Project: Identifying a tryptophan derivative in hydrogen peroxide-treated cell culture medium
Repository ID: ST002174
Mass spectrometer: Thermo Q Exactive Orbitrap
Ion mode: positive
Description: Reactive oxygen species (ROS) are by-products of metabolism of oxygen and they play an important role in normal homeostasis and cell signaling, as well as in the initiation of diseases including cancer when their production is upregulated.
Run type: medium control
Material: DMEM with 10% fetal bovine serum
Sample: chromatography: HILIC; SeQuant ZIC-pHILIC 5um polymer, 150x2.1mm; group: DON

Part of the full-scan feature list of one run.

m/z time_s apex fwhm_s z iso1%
700.7646 1484 5.0e4 14 - -
185.1143 1484 4.9e4 26 - -
100.5296 1484 4.6e4 30 - -
292.8751 1484 4.5e4 23 - -
548.6303 1484 4.3e4 22 - -
78.2674 1484 4.2e4 29 - -
889.7456 1484 3.9e4 14 - -
69.8122 1484 3.6e4 18 - -
546.7917 1484 3.2e4 15 - -
539.8454 1486 3.2e5 22 - -
979.7649 1486 3.1e5 16 1 32
864.7828 1486 2.9e5 16 - -
517.8637 1486 2.9e5 27 - -
717.3294 1486 2.6e5 22 - -
749.8005 1486 2.5e5 12 - -
948.7649 1486 2.5e5 14 - -
147.9977 1486 2.3e5 31 - -
844.7738 1486 2.3e5 18 - -
928.7559 1486 2.1e5 22 - -
550.8366 1486 1.9e5 19 - -
896.2847 1486 1.7e5 16 - -
790.3211 1486 1.7e5 19 2 77
645.8093 1486 1.7e5 19 - -
519.8363 1486 1.7e5 25 - -
644.3382 1486 1.7e5 19 2 54
718.8007 1486 1.6e5 14 - -
826.7376 1486 1.6e5 25 - -
875.7733 1486 1.6e5 22 - -
393.8628 1486 1.5e5 25 - -
625.8009 1486 1.3e5 24 - -
740.7826 1486 1.3e5 14 - -
802.7835 1486 1.3e5 17 - -
319.0006 1486 1.3e5 25 - -
855.7653 1486 1.2e5 10 - -
916.2937 1486 1.2e5 25 - -
455.8629 1486 1.2e5 24 - -
580.3652 1486 1.0e5 22 - -
582.3385 1486 1.0e5 10 - -
655.3291 1486 1.0e5 24 - -
594.7999 1486 9.9e4 24 - -
613.3386 1486 9.6e4 18 - -
444.9039 1486 9.3e4 27 - -
340.9931 1486 8.8e4 22 - -
303.5195 1486 8.3e4 11 - -
572.8189 1486 8.1e4 29 - -
865.2843 1486 8.0e4 18 - -
251.9432 1486 7.3e4 18 - -
250.8907 1486 6.4e4 46 - -
970.7465 1486 5.0e4 14 - -
762.7648 1486 4.8e4 20 - -
208.8830 1486 4.7e4 27 - -
81.3416 1486 4.3e4 25 - -
518.3653 1486 4.3e4 18 - -
101.6471 1486 4.0e4 29 - -
274.9904 1488 2.3e5 26 - -
297.0084 1488 1.3e5 26 - -
234.7204 1488 1.1e5 32 - -
729.7918 1488 1.0e5 11 - -
340.9970 1488 8.9e4 27 - -
235.1125 1488 8.6e4 34 - -
381.0359 1488 8.1e4 27 - -
186.9561 1488 7.1e4 29 - -
939.7471 1488 6.6e4 16 - -
275.1569 1488 6.1e4 30 - -
128.5512 1488 6.0e4 31 - -
380.7669 1488 5.6e4 14 - -
129.3566 1488 5.5e4 33 - -
402.7348 1488 5.5e4 27 - -
527.1040 1488 5.1e4 16 - -
970.7786 1488 4.7e4 20 - -
254.9318 1488 4.7e4 31 - -
157.0787 1488 4.4e4 16 - -
228.2316 1488 4.2e4 73 - -
422.8906 1488 3.9e4 15 - -
100.5302 1488 3.6e4 7 - -
190.9532 1490 2.1e5 31 - -
213.9386 1490 9.5e4 30 - -
360.8768 1490 9.4e4 31 - -
353.4298 1490 6.1e4 29 - -
124.0870 1490 3.9e4 13 - -
506.8726 1492 2.8e5 29 - -
360.9214 1492 1.2e5 26 - -
129.0591 1492 1.1e5 30 - -
276.9394 1492 4.5e4 38 - -
209.9413 1492 3.5e4 8 - -
274.9936 1493 1.7e5 31 - -
297.0118 1493 1.2e5 27 - -
413.8720 1493 1.2e5 28 - -
168.8256 1493 1.1e5 33 - -
308.8847 1493 1.0e5 26 - -
319.0043 1493 1.0e5 29 - -
358.8788 1493 6.2e4 20 - -
132.9644 1493 4.7e4 12 - -
212.0321 1495 3.1e5 44 - -
168.9065 1495 3.0e5 10 - -
234.8531 1495 2.8e5 11 - -
398.8712 1495 5.0e4 7 - -
214.9393 1495 4.6e4 14 - -
396.8640 1495 3.3e4 12 - -
352.8989 1495 3.0e4 9 - -
